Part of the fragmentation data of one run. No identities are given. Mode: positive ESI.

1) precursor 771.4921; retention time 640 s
129.9862 [10]
158.9634 [19]
226.9518 [31]
228.9503 [10]
252.8738 [18]
265.9615 [14]
294.9293 [13]
355.2729 [12]
362.9243 [20]
363.9290 [12]
430.9164 [25]
431.9124 [20]
498.9001 [15]
566.8929 [10]
587.4736 [9]
634.8966 [13]
768.5183 [12]
771.4831 [100]

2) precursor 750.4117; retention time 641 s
158.9596 [7]
162.9018 [8]
185.0255 [8]
226.9454 [21]
251.1924 [9]
329.7305 [8]
425.4626 [9]
528.3441 [9]
580.9156 [8]
683.4349 [10]
694.3480 [12]
709.3751 [100]
710.3824 [76]
711.3753 [37]
712.3909 [16]
713.3822 [10]
746.5018 [9]
746.8452 [10]

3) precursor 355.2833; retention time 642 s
219.9170 [7]
243.1657 [7]
271.1329 [6]
272.0448 [10]
317.1875 [7]
353.2621 [9]
355.2783 [100]

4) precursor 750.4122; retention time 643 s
226.9462 [15]
370.8932 [6]
543.8257 [6]
615.4325 [6]
677.9572 [6]
683.4480 [6]
686.9521 [7]
693.3525 [11]
709.3735 [100]
709.9321 [6]
710.3798 [35]
711.3757 [83]
712.3716 [22]
713.3835 [13]
746.4136 [6]
746.5099 [6]
746.8406 [5]
747.8412 [8]

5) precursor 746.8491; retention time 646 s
158.9659 [9]
226.9488 [19]
269.9950 [8]
341.0447 [6]
409.1522 [7]
453.2145 [9]
615.3729 [8]
616.4244 [6]
689.7074 [6]
693.3386 [7]
709.3810 [100]
709.4809 [7]
710.3815 [65]
711.3744 [24]
712.3857 [7]
743.4160 [7]
744.8235 [7]
746.8528 [28]

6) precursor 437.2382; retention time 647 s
132.1214 [7]
168.0768 [8]
171.0026 [10]
180.1077 [8]
184.8925 [16]
214.2520 [16]
242.2774 [9]
249.0560 [9]
252.8736 [7]
282.1679 [7]
301.1780 [11]
320.8604 [22]
371.1620 [7]
434.2815 [7]
435.1812 [10]
435.2188 [17]
435.2578 [7]
437.2360 [100]

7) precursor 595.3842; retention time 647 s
184.9044 [8]
185.8854 [8]
191.0164 [9]
201.8271 [8]
362.9241 [14]
377.2357 [9]
388.8458 [11]
399.2337 [9]
430.9088 [15]
456.8362 [11]
502.8947 [9]
509.2641 [9]
525.2964 [19]
526.2758 [9]
529.3760 [10]
585.3876 [9]
593.4310 [10]
595.3802 [100]

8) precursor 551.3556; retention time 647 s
136.0879 [9]
295.9424 [9]
327.1780 [9]
355.2117 [9]
411.9396 [11]
481.2612 [18]
485.7964 [12]
492.5475 [14]
493.5919 [10]
503.2250 [9]
508.5425 [56]
509.5553 [21]
533.4134 [9]
548.5926 [9]
549.4067 [12]
549.5300 [15]
549.5673 [12]
551.3531 [100]

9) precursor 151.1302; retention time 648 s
106.0650 [14]
107.0807 [15]
109.0880 [13]
118.0649 [10]
119.9605 [13]
120.0802 [28]
133.0817 [12]
134.0970 [24]
134.1192 [9]
135.1025 [100]
136.1087 [23]
137.1091 [9]
138.0897 [10]
144.9196 [13]
151.1271 [53]

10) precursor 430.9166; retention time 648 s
149.0233 [8]
158.9623 [42]
177.1310 [7]
184.8826 [8]
221.1361 [7]
226.9508 [100]
227.9501 [11]
228.9554 [11]
252.8754 [7]
320.8685 [8]
397.7435 [7]
399.1976 [8]
415.2618 [8]
428.2025 [8]
428.2354 [7]
428.3293 [8]
428.7256 [8]
429.3189 [19]

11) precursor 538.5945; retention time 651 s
123.1022 [8]
177.1282 [8]
216.9237 [8]
220.8045 [11]
226.9498 [9]
282.3145 [9]
287.3125 [12]
336.9242 [8]
401.9458 [8]
433.7469 [8]
450.2450 [8]
494.9142 [8]
507.3042 [10]
520.5838 [14]
535.3328 [17]
536.3197 [9]
536.6119 [88]
538.5919 [100]

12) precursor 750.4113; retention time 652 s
243.9500 [2]
358.2376 [1]
693.3503 [4]
694.3430 [1]
695.3653 [2]
696.3697 [2]
702.8563 [2]
709.3812 [100]
710.3841 [36]
710.6853 [1]
711.3792 [54]
712.3875 [17]
713.3853 [5]
746.8459 [5]
747.4325 [2]
747.5412 [2]
747.8469 [4]
750.4100 [3]

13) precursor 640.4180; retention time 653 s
136.1087 [19]
173.0674 [23]
226.2202 [17]
226.9508 [17]
253.1813 [19]
265.9813 [19]
283.2646 [39]
301.1661 [17]
313.2636 [22]
375.9416 [18]
427.2888 [17]
447.8247 [17]
458.9320 [17]
473.0236 [20]
569.3196 [27]
570.3093 [17]
638.4014 [25]
640.4146 [100]

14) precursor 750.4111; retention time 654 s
158.9613 [1]
226.9503 [3]
653.3209 [3]
683.4433 [1]
693.3415 [2]
694.3539 [3]
695.3496 [2]
696.3512 [2]
709.3805 [100]
710.3818 [44]
711.3804 [45]
712.3842 [15]
713.3889 [5]
746.8406 [2]
747.8553 [4]
748.5165 [1]
750.4012 [3]

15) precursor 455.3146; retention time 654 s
141.1255 [5]
156.0735 [7]
175.0148 [5]
189.0135 [5]
244.8492 [5]
287.1173 [5]
290.1334 [5]
307.7854 [7]
315.1829 [6]
322.8649 [5]
389.1689 [5]
414.1885 [6]
419.2509 [7]
452.2214 [5]
453.2701 [7]
453.2844 [5]
453.3357 [6]
455.3128 [100]

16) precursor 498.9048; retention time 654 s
156.9849 [10]
158.9615 [20]
175.0157 [17]
184.8918 [8]
226.9519 [100]
227.9577 [15]
254.9356 [8]
294.9375 [15]
320.8633 [12]
359.1273 [9]
362.9298 [13]
455.3106 [38]
456.3134 [22]
457.3164 [12]
495.5925 [9]
496.2654 [9]
496.5425 [8]
497.2672 [12]

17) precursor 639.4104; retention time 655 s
129.9885 [7]
158.9658 [7]
165.0045 [7]
173.0828 [7]
184.8931 [7]
226.9546 [7]
231.1044 [8]
283.2951 [8]
284.8113 [8]
325.0603 [7]
333.1262 [8]
430.9202 [7]
555.3107 [7]
569.3145 [7]
570.3193 [10]
637.3421 [11]
637.5681 [7]
639.4072 [100]

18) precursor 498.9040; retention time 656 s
158.9633 [27]
162.9452 [8]
184.8889 [7]
226.9499 [100]
242.1530 [11]
294.9287 [8]
299.0623 [7]
365.2590 [8]
381.2425 [10]
455.3126 [32]
455.9599 [10]
456.3148 [31]
457.3189 [10]
485.3611 [7]
495.2372 [7]
495.5624 [7]
496.5463 [8]
497.3657 [7]

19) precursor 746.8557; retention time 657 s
226.9524 [2]
441.2930 [1]
455.3038 [1]
693.3486 [4]
694.3513 [1]
709.3802 [100]
709.5024 [1]
710.3832 [34]
711.3779 [14]
712.3774 [1]
743.4397 [2]

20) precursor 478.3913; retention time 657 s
141.1632 [45]
149.0219 [43]
168.0945 [37]
197.0682 [44]
226.9539 [58]
254.9543 [54]
257.0944 [49]
268.3102 [43]
425.4799 [47]
433.3230 [55]
441.2959 [100]
442.2986 [37]
448.2665 [45]
459.2854 [77]
463.3764 [39]
474.2965 [39]
475.2853 [45]
476.3124 [38]

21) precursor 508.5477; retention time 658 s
144.1799 [2]
158.9693 [3]
226.9490 [3]
254.2821 [3]
256.2647 [8]
284.2944 [3]
437.2350 [5]
438.2461 [2]
441.2962 [4]
442.3006 [2]
443.3203 [2]
456.8299 [2]
468.2991 [2]
505.2665 [2]
505.3297 [4]
505.8125 [2]
506.7395 [2]
508.5431 [100]

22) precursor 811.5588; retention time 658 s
129.9862 [67]
158.9649 [48]
226.9511 [51]
268.9691 [31]
321.1572 [31]
362.9311 [55]
374.1333 [37]
411.1676 [31]
430.9106 [65]
469.9285 [44]
510.8517 [33]
525.3209 [34]
537.9057 [37]
645.7357 [36]
673.8838 [63]
793.5229 [36]
808.7804 [31]
811.5596 [100]

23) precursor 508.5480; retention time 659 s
139.0710 [2]
142.0536 [2]
166.1570 [3]
250.9783 [2]
256.2601 [11]
257.2621 [3]
270.3183 [3]
284.2966 [7]
310.9459 [3]
311.1811 [2]
324.3824 [3]
341.3534 [2]
422.2671 [3]
441.2987 [7]
442.2952 [3]
506.3053 [3]
506.9140 [3]
508.5447 [100]

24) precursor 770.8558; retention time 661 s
158.9650 [15]
226.9500 [100]
257.0655 [10]
294.9342 [23]
325.0638 [11]
341.2651 [14]
359.8662 [11]
362.9293 [21]
405.2442 [11]
430.9102 [16]
475.0811 [12]
498.8989 [17]
634.8677 [17]
636.8848 [13]
702.8619 [15]
742.9073 [10]
768.5345 [11]
770.8492 [27]

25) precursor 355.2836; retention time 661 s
187.0566 [73]
220.1512 [51]
230.8714 [65]
268.2946 [35]
272.9758 [58]
314.9668 [52]
341.9530 [59]
353.2639 [100]
353.3116 [49]

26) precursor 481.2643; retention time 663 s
114.1339 [6]
147.0667 [6]
149.0208 [6]
155.0653 [6]
200.0661 [6]
215.0924 [8]
226.2556 [7]
227.9503 [6]
243.1295 [8]
260.0931 [6]
288.1428 [6]
434.3229 [6]
434.9370 [6]
441.2949 [34]
442.2949 [15]
478.2857 [8]
479.2340 [10]
481.2593 [100]

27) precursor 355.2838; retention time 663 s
161.0377 [7]
187.0590 [9]
226.9507 [8]
269.1190 [6]
269.2986 [7]
283.1735 [7]
309.0955 [11]
319.1663 [6]
341.1915 [7]
353.1906 [6]
353.2627 [7]
353.3003 [7]
355.2796 [100]

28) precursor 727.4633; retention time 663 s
226.9501 [16]
242.9619 [9]
252.8746 [9]
284.8111 [10]
292.2418 [7]
320.8594 [7]
524.8281 [9]
616.7442 [7]
657.3615 [10]
683.2250 [7]
685.4324 [17]
686.4320 [17]
723.4764 [8]
723.5211 [10]
724.4203 [12]
725.3986 [9]
725.4625 [11]
727.4596 [100]

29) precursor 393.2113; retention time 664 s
129.9884 [4]
134.0912 [5]
158.9620 [4]
226.9504 [4]
237.0021 [4]
259.0797 [4]
324.1098 [4]
390.1737 [5]
390.3703 [4]
391.0509 [5]
391.1572 [4]
391.1920 [4]
391.3540 [4]
393.2084 [100]

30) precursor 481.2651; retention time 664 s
135.0146 [8]
155.0702 [8]
173.0722 [7]
191.0131 [7]
217.1316 [8]
228.2327 [7]
275.1602 [7]
276.1680 [6]
294.1809 [7]
356.8443 [7]
411.1349 [8]
433.3692 [7]
440.3162 [7]
440.8593 [7]
441.2989 [21]
442.2992 [13]
478.3051 [7]
481.2581 [100]

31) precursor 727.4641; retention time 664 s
200.9989 [6]
226.9476 [5]
252.8767 [7]
281.9264 [5]
283.2681 [5]
291.1453 [6]
317.0186 [5]
321.8635 [5]
332.8644 [6]
369.0150 [6]
406.7559 [5]
411.3125 [5]
459.1014 [5]
641.3828 [5]
685.4293 [23]
686.4349 [8]
723.5006 [6]
727.4590 [100]

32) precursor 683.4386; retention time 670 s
122.1016 [6]
150.1292 [9]
151.1276 [6]
252.8325 [8]
271.0751 [6]
294.9350 [9]
295.2060 [6]
322.2351 [6]
327.1483 [6]
361.1774 [6]
419.7758 [7]
495.2812 [6]
553.0755 [6]
646.3726 [6]
664.4762 [6]
680.4550 [7]
681.4186 [10]
683.4304 [100]

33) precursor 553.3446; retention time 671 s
159.1164 [2]
441.2196 [5]
442.2141 [3]
492.5489 [2]
493.5558 [3]
497.2795 [100]
498.2816 [27]
499.2891 [6]
508.5430 [11]
509.5518 [7]
550.5485 [2]
550.6305 [4]
551.2383 [2]
551.3551 [22]
551.5818 [2]
551.6292 [3]
551.8303 [2]
553.3432 [8]

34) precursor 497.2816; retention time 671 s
158.9635 [11]
184.8850 [10]
221.2304 [7]
226.9506 [100]
227.9574 [13]
271.1505 [8]
271.3308 [8]
294.9599 [9]
362.9226 [26]
383.2737 [7]
455.3169 [14]
456.3115 [14]
494.5291 [30]
494.5568 [36]
495.2373 [10]
495.5359 [16]
495.5451 [9]
495.5622 [21]

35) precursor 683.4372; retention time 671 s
137.1204 [7]
150.1247 [7]
154.0928 [8]
158.9658 [10]
200.9482 [8]
244.1796 [7]
325.0567 [7]
331.2326 [9]
381.1453 [7]
564.2812 [7]
613.3377 [10]
615.4995 [9]
630.3069 [9]
680.4687 [11]
681.3925 [8]
681.4320 [8]
681.4674 [12]
683.4312 [100]

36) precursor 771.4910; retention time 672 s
109.0836 [8]
129.9998 [9]
147.1175 [7]
158.9632 [11]
213.9381 [8]
226.9495 [66]
243.1202 [7]
264.1888 [7]
362.9295 [14]
401.9296 [10]
430.9172 [21]
498.8969 [23]
566.8829 [21]
634.8696 [12]
701.4102 [11]
737.0007 [10]
768.5069 [8]
771.4875 [100]

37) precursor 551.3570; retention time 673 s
155.0655 [8]
156.0758 [7]
254.2790 [12]
282.3145 [10]
296.2879 [7]
420.2126 [8]
465.5168 [8]
481.2603 [20]
482.2487 [9]
483.2633 [7]
483.3420 [8]
497.2759 [19]
498.2924 [9]
508.5437 [32]
509.5505 [17]
548.8386 [7]
549.5811 [11]
551.3530 [100]

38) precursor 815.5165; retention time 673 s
226.9513 [19]
253.8781 [8]
294.9362 [8]
319.1630 [8]
327.2314 [8]
352.8107 [9]
365.1184 [9]
430.9137 [13]
455.3247 [8]
475.9537 [8]
507.3760 [8]
514.8046 [8]
515.8799 [9]
585.8828 [8]
649.4433 [8]
812.5737 [9]
813.4926 [12]
815.5119 [100]

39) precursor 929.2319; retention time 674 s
207.0300 [3]
226.9474 [4]
266.9978 [2]
341.0227 [3]
342.0134 [2]
343.0239 [2]
355.0667 [6]
371.1071 [7]
372.0991 [5]
373.0989 [2]
417.0399 [2]
438.5009 [2]
446.1183 [3]
447.1191 [4]
653.1148 [2]
925.2660 [2]
926.2651 [3]
929.2254 [100]

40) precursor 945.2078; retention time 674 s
226.9544 [13]
265.9629 [10]
300.9961 [11]
363.9286 [10]
430.9102 [16]
438.5015 [17]
439.1601 [11]
439.5005 [13]
447.8885 [11]
510.6129 [10]
522.5913 [27]
523.6052 [15]
600.3311 [10]
615.1535 [11]
741.8766 [13]
787.8384 [10]
943.6407 [11]
945.1971 [100]

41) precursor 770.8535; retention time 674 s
123.0998 [8]
158.9612 [18]
226.9496 [100]
294.9365 [16]
301.1792 [10]
362.9222 [23]
363.9312 [8]
430.9103 [32]
461.0652 [8]
498.8971 [34]
566.8926 [13]
590.8788 [8]
618.3614 [8]
634.8724 [44]
702.8542 [9]
709.4205 [9]
719.5979 [8]
727.4677 [8]

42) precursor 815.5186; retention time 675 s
175.9512 [10]
193.1149 [9]
226.9493 [18]
227.9532 [9]
264.1660 [9]
378.8986 [11]
400.9842 [10]
430.9118 [15]
456.8227 [10]
490.2225 [10]
498.8943 [9]
512.8100 [10]
566.9032 [9]
608.8641 [12]
668.5301 [9]
778.5477 [10]
794.4891 [9]
815.5121 [100]

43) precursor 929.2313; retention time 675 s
147.0638 [4]
200.0721 [3]
221.0885 [3]
226.9498 [6]
268.0038 [4]
298.0754 [3]
299.0642 [3]
344.0099 [3]
355.0727 [7]
356.0711 [5]
358.0654 [3]
372.1020 [6]
374.0948 [3]
429.0938 [5]
430.0779 [4]
432.0963 [3]
927.2557 [4]
929.2245 [100]

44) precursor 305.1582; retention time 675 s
93.9846 [4]
102.9992 [3]
285.1776 [3]
302.1313 [5]
303.1048 [10]
303.1402 [4]
305.1557 [100]

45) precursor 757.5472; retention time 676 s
189.0078 [8]
226.9504 [35]
356.0631 [8]
691.5223 [10]
696.3506 [13]
697.3762 [12]
711.3846 [11]
712.3801 [100]
713.3885 [73]
714.3833 [13]
715.3763 [12]
732.4316 [8]
753.6346 [9]
754.6139 [11]
755.4539 [25]
755.5164 [11]
755.6320 [10]
757.5394 [79]

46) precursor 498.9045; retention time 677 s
90.9798 [9]
158.9601 [31]
159.9638 [6]
226.9499 [100]
227.9627 [7]
228.8771 [7]
230.1224 [8]
320.8672 [6]
362.9271 [21]
363.9293 [8]
388.8586 [8]
430.9041 [10]
433.2086 [7]
455.3004 [10]
456.3220 [9]
457.2729 [6]
495.3220 [7]
496.5399 [15]

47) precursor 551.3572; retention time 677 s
186.0888 [8]
226.9496 [10]
265.9650 [12]
268.3036 [8]
271.1553 [7]
428.2395 [8]
441.3200 [7]
475.8109 [7]
481.2580 [11]
489.3998 [9]
492.5519 [18]
508.5394 [18]
508.9468 [7]
509.5562 [7]
549.3427 [14]
549.4006 [7]
549.8150 [7]
551.3502 [100]

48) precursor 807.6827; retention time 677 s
173.1328 [10]
200.9544 [9]
226.9511 [17]
252.0437 [11]
265.9645 [25]
294.9364 [9]
321.3360 [9]
365.8988 [9]
372.1883 [12]
402.9323 [9]
430.9223 [14]
469.9223 [12]
498.8966 [14]
537.9111 [16]
607.2917 [9]
737.0018 [9]
741.4625 [12]
807.6799 [100]

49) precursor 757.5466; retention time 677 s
216.9363 [12]
217.0764 [16]
220.0941 [11]
226.9503 [37]
322.9613 [12]
362.9224 [20]
543.9125 [11]
696.3499 [12]
697.3406 [14]
712.3828 [100]
713.3837 [75]
714.3936 [29]
753.4133 [30]
753.6045 [14]
754.6104 [20]
755.4626 [32]
755.5445 [14]
757.5467 [70]

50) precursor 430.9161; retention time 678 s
140.9670 [3]
149.0236 [4]
158.9628 [9]
226.9509 [100]
252.8908 [4]
294.9418 [7]
307.1986 [3]
320.8540 [3]
340.2072 [4]
345.1627 [5]
349.2681 [4]
362.9277 [10]
364.9397 [4]
415.2582 [8]
427.7285 [4]
428.2765 [3]
429.2700 [10]
429.3159 [15]

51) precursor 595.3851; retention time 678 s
158.9609 [7]
160.9166 [7]
213.0716 [7]
226.9483 [24]
243.1235 [6]
252.8855 [7]
268.2990 [6]
283.2550 [6]
284.2910 [6]
287.1506 [6]
315.1012 [5]
327.2314 [6]
362.9251 [6]
388.9093 [6]
525.2857 [7]
539.5881 [6]
593.5822 [7]
595.3802 [100]

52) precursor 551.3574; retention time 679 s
129.9869 [7]
170.0925 [8]
172.0762 [8]
186.0968 [7]
199.0906 [8]
254.2767 [7]
256.2621 [7]
265.9659 [9]
282.3238 [7]
481.2570 [25]
482.2597 [7]
492.5610 [8]
497.2770 [9]
503.2375 [12]
508.5415 [28]
548.5765 [12]
549.3937 [9]
551.3550 [100]

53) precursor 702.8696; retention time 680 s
103.0377 [10]
151.9487 [11]
174.9998 [12]
216.0045 [12]
226.9514 [79]
227.9507 [14]
243.9499 [12]
289.0976 [16]
311.9298 [12]
362.9234 [24]
396.1851 [11]
396.3673 [11]
430.9120 [100]
431.9207 [27]
498.8934 [29]
566.8974 [20]
699.3920 [11]
700.5283 [15]

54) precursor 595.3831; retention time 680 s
158.9637 [8]
184.8879 [8]
199.0655 [10]
225.2423 [9]
226.9513 [12]
268.2941 [9]
282.3172 [11]
296.3339 [10]
323.9135 [8]
340.3544 [8]
362.9299 [12]
388.8468 [8]
456.8431 [12]
513.2213 [8]
527.2835 [8]
529.4855 [8]
531.3419 [9]
595.3831 [100]

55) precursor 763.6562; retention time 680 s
147.0767 [10]
158.9661 [19]
163.1513 [9]
218.9248 [11]
242.9240 [10]
289.0901 [10]
316.1659 [9]
320.8611 [14]
326.8647 [9]
352.8009 [10]
469.3288 [10]
495.3486 [9]
566.8807 [10]
694.4863 [9]
759.4477 [13]
760.0292 [9]
760.5652 [13]
763.6558 [100]

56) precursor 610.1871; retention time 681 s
147.0652 [29]
221.0859 [28]
222.0882 [9]
266.9994 [17]
281.0509 [24]
282.0501 [10]
282.3149 [11]
285.0091 [17]
299.0606 [18]
300.0612 [10]
355.0684 [100]
356.0709 [32]
357.0673 [18]
358.0649 [9]
489.0592 [10]
577.1227 [14]
608.6673 [19]
610.1821 [92]

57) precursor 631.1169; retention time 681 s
107.0705 [9]
122.0929 [15]
158.9641 [15]
210.9908 [9]
215.0927 [12]
226.9512 [27]
325.1108 [10]
362.9276 [37]
430.9125 [39]
447.2180 [9]
495.8602 [9]
498.9023 [12]
561.5005 [12]
627.3608 [12]
628.4750 [9]
629.3357 [20]
629.4404 [11]
631.1118 [100]

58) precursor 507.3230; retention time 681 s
113.0543 [8]
232.1253 [9]
254.2780 [11]
256.2641 [11]
266.2895 [7]
312.3305 [11]
372.1497 [7]
421.2191 [10]
437.2300 [20]
438.2454 [13]
439.1608 [12]
441.3004 [10]
442.1606 [10]
459.2770 [9]
469.3245 [8]
470.3216 [11]
505.5129 [10]
507.3255 [100]

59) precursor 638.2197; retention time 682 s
158.9658 [37]
226.9494 [100]
232.0703 [17]
283.2600 [26]
355.0792 [21]
362.9267 [39]
363.9200 [29]
365.1825 [18]
430.9095 [26]
432.9879 [17]
500.8999 [19]
559.3508 [17]
569.3113 [57]
570.3295 [17]
572.3147 [25]
635.1075 [35]
636.3468 [26]
636.4409 [33]

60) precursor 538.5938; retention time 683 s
137.1133 [5]
226.9512 [6]
265.9569 [12]
269.9684 [5]
282.3136 [20]
283.3169 [7]
286.3099 [8]
287.3059 [5]
297.0964 [5]
470.3688 [5]
473.2257 [6]
492.5247 [5]
493.5372 [5]
520.5712 [5]
535.3130 [6]
536.3198 [9]
536.6084 [45]
538.5886 [100]

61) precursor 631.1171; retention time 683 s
158.9611 [30]
226.9523 [32]
252.9146 [5]
292.8805 [6]
294.9372 [6]
324.1849 [5]
362.9227 [14]
373.1956 [5]
430.9130 [32]
498.9046 [6]
500.3833 [6]
593.3630 [5]
597.8560 [5]
627.9749 [7]
628.4887 [5]
629.3699 [9]
629.5969 [7]
631.1110 [100]

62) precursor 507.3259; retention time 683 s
155.0676 [19]
171.0644 [15]
182.0891 [16]
188.9856 [15]
256.2632 [15]
257.2742 [17]
282.3096 [18]
304.9702 [17]
311.2088 [17]
336.7646 [19]
421.2121 [16]
437.2356 [62]
441.2946 [23]
469.3083 [19]
496.8102 [17]
504.2843 [27]
504.5212 [22]
507.3248 [100]

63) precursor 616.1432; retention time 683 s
221.0814 [20]
223.0832 [16]
266.9979 [28]
267.9966 [19]
268.9959 [23]
285.0047 [16]
301.0605 [17]
356.0713 [42]
357.0660 [58]
358.0623 [63]
402.9765 [33]
404.9792 [18]
612.1808 [26]
613.1804 [68]
613.3387 [67]
614.1777 [75]
614.3395 [17]
616.1367 [100]

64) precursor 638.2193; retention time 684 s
158.9623 [39]
169.0793 [7]
226.9514 [41]
227.9537 [9]
248.2054 [8]
265.9595 [9]
266.9950 [7]
334.9455 [9]
362.9271 [20]
365.9332 [8]
430.9102 [21]
436.9617 [8]
569.3127 [9]
634.4805 [9]
635.1103 [19]
636.1053 [12]
636.4126 [11]
638.2127 [100]

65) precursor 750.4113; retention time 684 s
158.9636 [2]
226.9512 [2]
243.9375 [2]
430.9146 [2]
653.3207 [2]
654.3192 [2]
693.3492 [7]
694.3459 [4]
695.3522 [6]
709.3819 [100]
710.2999 [3]
710.3835 [49]
711.3804 [50]
712.3804 [17]
713.3754 [5]
746.8510 [6]
747.8456 [6]
750.4054 [3]

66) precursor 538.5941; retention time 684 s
149.0165 [9]
166.0906 [9]
187.1873 [8]
232.1225 [10]
265.9604 [31]
269.3075 [8]
270.9806 [9]
282.3110 [34]
283.3181 [9]
478.5298 [8]
492.5504 [10]
520.5775 [22]
522.6009 [11]
535.3285 [17]
536.2719 [9]
536.3292 [14]
536.6125 [52]
538.5950 [100]

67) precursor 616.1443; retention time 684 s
223.0814 [28]
266.9969 [22]
268.0049 [28]
268.9973 [30]
269.9998 [20]
283.0474 [28]
355.0664 [46]
356.0675 [41]
357.0648 [62]
358.0661 [28]
359.0635 [24]
612.1812 [16]
613.1851 [90]
613.3370 [43]
613.4481 [15]
614.1776 [55]
614.3462 [22]
616.1414 [100]

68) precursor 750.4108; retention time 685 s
226.9510 [3]
315.0611 [2]
430.9160 [2]
441.2864 [3]
444.8894 [2]
523.2136 [2]
653.3223 [3]
693.3404 [3]
694.3533 [3]
695.3484 [3]
709.3793 [100]
710.3805 [35]
711.3788 [50]
712.3851 [16]
713.3840 [5]
746.8472 [5]
747.8468 [5]
750.4065 [3]

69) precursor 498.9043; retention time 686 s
158.9648 [22]
162.9937 [7]
175.0208 [7]
191.1014 [6]
226.9499 [100]
227.9604 [7]
240.2738 [6]
243.1205 [8]
261.2664 [6]
294.9368 [8]
320.8508 [6]
329.2473 [7]
362.9294 [16]
430.9176 [9]
456.3315 [8]
496.5446 [12]
496.8246 [6]
497.3143 [6]

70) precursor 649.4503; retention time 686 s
107.9718 [13]
164.9254 [11]
165.0942 [10]
216.0307 [10]
226.9514 [22]
231.0865 [12]
242.9250 [14]
355.0763 [11]
372.0884 [10]
379.1928 [20]
531.4426 [11]
573.6533 [11]
581.4402 [11]
636.0320 [12]
646.3989 [11]
647.4192 [16]
647.4586 [13]
649.4465 [100]

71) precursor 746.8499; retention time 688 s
107.0869 [7]
200.9455 [10]
226.9506 [12]
227.2028 [10]
616.9325 [8]
633.7397 [7]
683.4360 [10]
693.3484 [8]
694.3588 [8]
709.3790 [100]
710.3771 [37]
711.3803 [30]
714.9907 [10]
723.9619 [6]
743.4394 [8]
744.4284 [11]
744.8290 [12]
746.8478 [23]

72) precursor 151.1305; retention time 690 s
46.0216 [12]
104.0481 [11]
107.0627 [8]
120.0791 [24]
122.0839 [11]
125.1042 [13]
134.0907 [10]
134.9337 [12]
135.1026 [100]
136.1051 [21]
148.1064 [11]
151.1310 [51]

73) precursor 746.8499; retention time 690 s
129.9861 [10]
200.9527 [10]
226.9555 [31]
362.9308 [12]
406.9419 [9]
472.8839 [14]
558.4570 [10]
637.3013 [9]
693.3459 [12]
695.3364 [12]
703.0944 [9]
709.3809 [100]
710.3821 [42]
711.3701 [14]
743.4223 [10]
744.8235 [9]
745.1816 [10]
746.8465 [44]

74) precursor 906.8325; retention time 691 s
158.9632 [25]
226.9493 [100]
265.9693 [12]
294.9397 [10]
335.1606 [8]
362.9234 [26]
430.9099 [20]
538.2878 [8]
566.8885 [11]
597.9163 [9]
613.2413 [9]
634.8768 [11]
635.8785 [11]
702.8670 [20]
770.8546 [21]
838.8491 [11]
903.5646 [23]
904.5694 [18]

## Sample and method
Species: Cyanobacteria
Mass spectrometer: maXis
Preparation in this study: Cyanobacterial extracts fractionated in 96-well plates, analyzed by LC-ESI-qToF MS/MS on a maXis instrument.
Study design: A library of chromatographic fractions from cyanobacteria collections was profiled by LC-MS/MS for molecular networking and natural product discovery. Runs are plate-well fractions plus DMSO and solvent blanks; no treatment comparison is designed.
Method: LC-ESI-qToF MS/MS, maXis
Data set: Cyanobacteria
